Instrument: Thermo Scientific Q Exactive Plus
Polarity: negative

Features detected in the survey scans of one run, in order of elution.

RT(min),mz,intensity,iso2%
12.77,535.2754,1.0e5,-
12.79,433.2609,2.3e5,-
12.79,168.9873,1.8e5,-
12.79,393.2509,1.4e5,-
12.79,449.3291,1.2e5,-
12.79,387.2550,8.4e4,-
12.79,447.3130,4.1e5,-
12.79,635.1281,2.4e5,-
12.79,763.1526,1.8e5,-
12.79,407.3293,1.2e5,-
12.79,443.0902,8.7e4,-
12.80,493.3189,3.7e5,-
12.80,341.1042,3.5e5,-
12.80,417.2661,2.1e5,-
12.80,410.2021,1.5e5,-
12.80,215.1660,1.5e5,-
12.81,350.2383,3.2e5,-
12.82,477.3238,2.1e5,-
12.82,374.2925,1.6e5,-
12.82,525.3276,1.6e5,-
12.82,573.1832,8.5e4,-
12.82,639.1233,8.5e4,-
12.83,571.1155,6.0e5,-
12.83,499.3093,4.7e5,-
12.83,389.2711,4.2e5,-
12.83,435.2768,2.8e5,-
12.83,480.2157,1.5e5,-
12.83,102.9491,1.2e5,-
12.83,323.1302,1.1e5,-
12.83,634.1114,9.7e4,-
12.84,528.1433,6.9e5,-
12.84,547.3310,5.8e5,-
12.84,506.1223,3.5e5,-
12.84,401.2670,2.0e5,-
12.84,315.2552,1.6e5,-
12.84,266.1044,1.6e5,-
12.84,557.1195,1.5e5,-
12.84,430.2284,1.2e5,-
12.84,525.1158,9.0e4,-
12.84,853.2121,8.8e4,-
12.86,537.2913,2.8e5,-
12.86,575.1105,2.0e5,-
12.86,549.1176,2.0e5,-
12.86,408.2536,1.5e5,-
12.86,419.2819,5.0e5,-
12.86,609.1352,2.7e5,-
12.86,300.1254,1.1e5,-
12.86,588.1285,9.4e4,-
12.86,239.1663,8.8e4,-
12.86,335.0939,8.3e4,-
12.87,311.2240,3.6e5,-
12.87,356.2643,1.3e5,-
12.87,699.1409,9.4e4,-
12.89,438.2641,6.7e5,-
12.89,875.2580,2.0e5,-
12.89,570.1351,1.6e5,-
12.89,463.1131,1.9e5,-
12.90,387.2555,3.6e5,-
12.90,505.3554,3.3e5,-
12.90,449.3288,2.3e5,-
12.90,433.2609,1.2e5,-
12.90,507.1028,1.1e5,-
12.91,263.1662,9.4e4,-
12.91,522.3276,9.4e4,-
12.92,505.1157,4.0e5,-
12.92,243.1974,3.3e5,-
12.92,535.3115,2.6e5,-
12.93,563.1210,2.6e5,-
12.93,401.1829,1.4e5,-
12.93,589.1282,8.7e4,-
12.93,509.3487,8.3e4,-
12.94,635.1277,4.0e5,-
12.94,185.9502,2.3e5,-
12.94,277.1818,1.1e5,-
12.94,325.2030,8.5e4,-
12.95,592.1556,6.7e5,-
12.95,570.1347,3.7e5,-
12.95,345.2116,3.0e5,-
12.95,621.1320,9.9e4,-
12.96,315.2550,8.6e5,-
12.96,383.3291,3.8e5,-
12.96,613.1295,1.1e5,-
12.96,487.1162,8.4e4,-
12.97,333.2083,3.7e5,-
12.97,419.2816,2.2e5,-
12.97,639.1228,1.5e5,-
12.97,482.2539,1.3e5,-
12.98,309.2082,3.1e5,-
12.98,605.3152,2.7e5,-
12.98,549.3467,1.5e5,-
12.98,490.3552,1.4e5,-
12.98,506.2514,1.3e5,-
12.98,351.0886,8.7e4,-
12.99,653.1536,7.2e5,-
12.99,489.1321,4.7e5,-
12.99,455.2430,1.7e5,-
12.99,217.0433,1.7e5,-
12.99,528.1432,1.2e5,-
12.99,644.3258,1.2e5,-
13.00,391.2865,4.7e5,-
13.00,285.2081,3.3e5,-
13.00,699.1404,2.9e5,-
13.00,459.2745,2.2e5,-
13.00,571.1156,1.5e5,-
13.00,701.4714,1.2e5,-
13.00,621.3970,9.1e4,-
13.02,313.2396,6.3e5,-
13.02,467.3391,4.4e5,-
13.02,449.3287,1.4e5,-
13.02,525.3821,9.9e4,-
13.03,124.0020,4.7e5,-
13.03,191.0081,2.1e5,-
13.03,243.1974,1.3e5,-
13.03,520.3666,9.8e4,-
13.03,656.1684,5.0e5,-
13.03,469.1095,3.7e5,-
13.03,634.1477,2.9e5,-
13.03,685.1453,1.2e5,-
13.03,152.9786,1.0e5,-
13.03,703.1356,9.3e4,-
13.03,486.0996,9.0e4,-
13.05,485.3289,1.1e5,-
13.05,659.4233,8.3e4,-
13.06,84.9910,3.1e5,-
13.06,258.9167,1.6e5,-
13.06,737.1599,1.4e5,-
13.06,248.9615,1.2e5,-
13.06,269.2132,1.0e5,-
13.06,365.9152,8.6e4,-
13.07,422.2689,3.1e5,-
13.07,151.9970,1.4e5,-
13.07,326.9044,1.2e5,-
13.07,253.9380,9.9e4,-
13.07,287.9724,9.4e4,-
13.08,763.1754,1.5e5,-
13.08,409.3449,3.4e5,-
13.08,570.1347,2.4e5,-
13.08,635.1276,1.9e5,-
13.08,229.1452,1.4e5,-
13.10,681.1693,7.2e5,-
13.10,507.3158,6.7e5,-
13.10,592.1555,6.5e5,-
13.10,498.2849,5.8e5,-
13.10,720.1807,4.5e5,-
13.10,313.0796,4.3e5,-
13.10,523.3658,2.8e5,-
13.10,433.2972,2.1e5,-
13.10,673.1466,1.9e5,-
13.10,933.2450,1.6e5,-
13.10,698.1593,1.6e5,-
13.10,114.9344,1.1e5,-
13.10,671.1415,9.2e4,-
13.11,491.2117,5.8e5,-
13.11,97.4397,3.8e5,-
13.11,87.0652,2.8e5,-
13.11,537.2173,2.0e5,78
13.11,449.2450,2.0e5,41
13.11,801.1950,1.7e5,-
13.11,419.2816,1.7e5,-
13.11,169.0260,1.7e5,-
13.11,519.1318,1.5e5,-
13.11,109.3242,1.3e5,-
13.11,532.2152,1.3e5,-
13.11,97.8228,1.3e5,-
13.11,531.2046,1.2e5,-
13.11,810.5759,9.9e4,-
13.11,453.3236,9.8e4,-
13.11,873.5997,9.3e4,-
13.11,541.3765,8.7e4,-
13.12,474.2873,9.4e5,20
13.12,572.1326,8.6e5,-
13.12,803.5698,5.4e5,-
13.12,550.1117,5.0e5,-
13.12,84.0078,4.0e5,-
13.12,425.2474,3.7e5,-
13.12,827.1890,1.6e5,-
13.12,714.5098,9.4e4,-
13.14,457.2584,2.7e5,-
13.14,577.1369,1.8e5,-
13.15,535.3113,7.2e5,-
13.15,527.2619,3.0e5,-
13.15,699.1395,1.6e5,-
13.15,337.2395,1.4e5,-
13.15,977.2549,1.4e5,-
13.15,495.2805,9.3e4,-
13.16,392.2642,8.8e5,-
13.16,656.1679,5.5e5,-
13.16,745.1821,4.0e5,-
13.16,483.2712,2.6e5,-
13.16,784.2160,1.9e5,-
13.16,443.3501,1.6e5,-
13.16,433.3336,1.5e5,-
13.16,762.1940,1.2e5,-
13.16,522.2811,1.2e5,-
13.16,317.2131,1.2e5,-
13.16,566.2726,1.1e5,-
13.16,685.1450,8.6e4,-
13.17,422.2690,5.5e5,-
13.17,575.1211,4.8e5,-
13.17,634.1471,2.6e5,-
13.17,527.3065,1.8e5,-
13.17,146.9239,9.8e4,-
13.17,300.1648,9.1e4,-
13.17,531.1315,9.0e4,-
13.18,323.2238,1.4e5,-
13.19,504.3711,3.0e5,-
13.19,547.4135,1.2e5,-
13.20,190.9291,9.0e5,-
13.20,614.1246,5.4e5,-
13.20,146.9391,5.1e5,-
13.20,277.1454,1.4e5,-
13.20,763.1741,1.2e5,-
13.20,665.1220,1.2e5,-
13.20,333.1365,1.1e5,-
13.20,299.9201,8.3e4,-
13.21,499.3115,6.0e5,11
13.21,479.3391,3.7e5,-
13.21,241.1819,1.7e5,-
13.21,809.2191,1.6e5,-
13.21,520.3664,9.8e4,-
13.21,538.3557,9.8e4,-
13.21,470.3501,9.0e4,-
13.21,848.2559,8.5e4,-
13.22,347.2240,6.6e5,-
13.22,464.1612,2.7e5,-
13.22,425.1505,1.9e5,-
13.22,361.1341,1.3e5,-
13.22,407.1398,1.1e5,-
13.23,495.3344,6.9e5,-
13.23,681.1698,6.6e5,3
13.23,720.1810,3.6e5,-
13.23,698.1601,2.4e5,-
13.23,517.3167,1.3e5,-
13.23,491.3395,1.1e5,-
13.23,534.3454,9.7e4,-
13.25,419.2817,2.9e5,-
13.25,541.3217,2.4e5,-
13.25,185.9501,2.2e5,-
13.25,827.1883,8.9e4,-
13.26,700.1581,6.7e5,-
13.26,678.1372,3.4e5,-
13.26,367.1925,9.0e4,-
13.26,498.4294,8.8e4,-
13.27,297.1539,8.1e5,4
13.27,311.2239,4.8e5,-
13.27,192.9294,1.6e5,-
13.27,314.2348,1.5e5,-
13.27,168.9872,1.4e5,-
13.27,326.9043,1.3e5,-
13.27,253.9379,1.0e5,-
13.27,365.9152,8.2e4,-
13.28,745.1827,4.2e5,-
13.28,784.2164,2.2e5,-
13.28,550.1123,1.8e5,-
13.28,762.1948,1.7e5,-
13.28,356.2819,1.3e5,-
13.29,463.3807,2.0e5,-
13.29,497.3502,1.6e5,-
13.29,497.2960,1.6e5,-
13.29,439.2480,1.5e5,-
13.29,759.5352,9.8e4,-
13.29,588.2546,8.7e4,-
13.29,538.1805,8.5e4,-
13.30,764.1929,5.2e5,-
13.30,520.2673,3.8e5,-
13.30,742.1499,2.7e5,-
13.30,559.2782,1.6e5,-
13.32,339.2162,7.8e5,-
13.32,572.1329,2.5e5,-
13.32,407.2039,2.0e5,-
13.32,371.1538,1.3e5,-
13.32,478.2953,9.8e4,-
13.32,269.2133,9.6e4,-
13.32,317.2342,8.7e4,-
13.34,540.3324,6.9e5,-
13.34,614.1246,6.5e5,-
13.34,809.2186,2.6e5,-
13.34,519.2803,1.5e5,-
13.34,587.1057,1.3e5,-
13.34,848.2554,1.2e5,-
13.34,826.2096,8.9e4,-
13.34,471.3818,3.6e5,-
13.34,510.3929,2.5e5,-
13.34,488.3721,1.1e5,-
13.35,789.1954,3.9e5,-
13.35,267.1976,2.4e5,-
13.35,828.2078,2.1e5,-
13.35,699.3830,1.5e5,-
13.35,806.1863,1.3e5,-
13.36,295.2288,5.3e5,-
13.36,496.2696,1.7e5,-
13.36,845.2454,1.2e5,-
13.37,101.9811,4.8e5,-
13.37,873.2586,1.4e5,-
13.38,481.3550,6.8e5,-
13.38,129.9761,1.2e5,-
13.38,665.1218,1.0e5,-
13.38,508.3575,6.3e5,-
13.39,678.1371,7.1e5,-
13.39,853.2345,1.6e5,-
13.39,571.1412,1.4e5,-
13.39,651.1183,1.4e5,25
13.39,729.1343,9.9e4,-
13.39,892.2476,9.5e4,-
13.39,588.1313,9.5e4,-
13.40,581.0153,1.8e5,61
13.41,221.1555,3.1e5,-
13.41,411.3605,2.3e5,-
13.41,439.2478,2.0e5,-
13.41,491.3392,1.3e5,-
13.41,364.2176,1.0e5,-
13.41,497.2855,3.2e5,5
13.41,536.2970,1.8e5,-
13.41,173.9267,1.7e5,-
13.41,463.3443,9.7e4,-
13.41,285.2081,9.6e4,-
13.41,565.2735,8.8e4,-
13.43,742.1497,4.7e5,-
13.43,652.1441,1.6e5,-
13.44,635.1535,7.7e5,-
13.44,674.1644,3.3e5,-
13.44,373.0462,9.0e4,-
13.44,80.5756,8.9e4,-
13.44,937.2747,8.9e4,-
13.45,485.1169,1.9e5,15
13.45,259.1923,1.3e5,-
13.45,645.0277,1.3e5,-
13.45,389.1979,1.1e5,-
13.46,84.9909,7.2e5,-
13.46,621.1262,6.4e5,9
13.46,191.0080,6.2e5,-
13.46,1197.2783,4.8e5,27
13.46,80.0120,1.8e5,-
13.46,745.1823,1.7e5,-
13.46,715.1306,1.0e5,-
13.46,394.8917,9.7e4,-
13.46,784.2159,8.9e4,-
13.46,611.0973,8.3e4,31
13.47,793.1700,1.3e5,-
13.47,461.3286,1.1e5,-
13.47,551.3063,9.9e4,-
13.47,361.2394,9.0e4,-
13.48,699.1663,6.4e5,-
13.48,738.1774,3.8e5,-
13.48,303.2186,2.7e5,-
13.48,269.2130,2.0e5,-
13.48,469.2584,1.7e5,-
13.48,857.2097,8.7e4,-
13.49,247.1711,6.3e5,-
13.49,243.1973,3.3e5,-
13.49,716.1570,1.7e5,-
13.49,405.3022,1.3e5,-
13.49,469.3660,1.0e5,-
13.50,828.2074,6.2e5,6
13.50,347.2450,4.8e5,-
13.50,806.1859,3.3e5,5
13.50,326.1806,2.6e5,-
13.50,809.2186,1.3e5,-
13.50,564.3745,1.3e5,-
13.50,462.1821,1.0e5,-
13.50,779.1660,9.6e4,-
13.50,438.3012,9.5e4,-
13.50,504.2725,9.5e4,-
13.51,391.2715,3.4e5,-
13.51,435.2977,2.1e5,-
13.51,479.3230,1.6e5,-
13.51,293.2132,1.3e5,-
13.51,639.3978,1.1e5,-
13.52,328.2504,6.2e5,-
13.52,763.2013,4.5e5,-
13.52,802.2135,3.9e5,-
13.52,892.2480,3.4e5,-
13.52,870.2259,2.0e5,-
13.52,780.1930,1.9e5,-
13.52,485.3977,9.6e4,-
13.54,853.2346,7.0e5,4
13.55,597.1347,5.0e5,-
13.55,373.0463,3.7e5,17
13.55,307.1234,2.9e5,-
13.55,827.2159,2.8e5,-
13.55,399.2876,1.5e5,-
13.55,636.1453,1.3e5,-
13.55,491.3392,1.1e5,-
13.55,313.2395,1.0e5,-
13.57,917.2510,4.0e5,-
13.57,866.2533,2.4e5,-
13.57,956.2463,2.0e5,-
13.57,276.1977,1.6e5,-
13.57,934.2424,1.5e5,-
13.57,844.2319,1.3e5,-
13.57,481.3007,3.9e5,6
13.57,443.3140,1.0e5,-
13.57,419.0520,8.3e4,-
13.58,700.1578,4.4e5,-
13.58,433.2195,3.1e5,-
13.58,981.2481,2.7e5,-
13.58,891.2559,2.2e5,-
13.58,678.1369,2.0e5,-
13.58,930.2690,1.9e5,-
13.58,343.2499,1.7e5,40
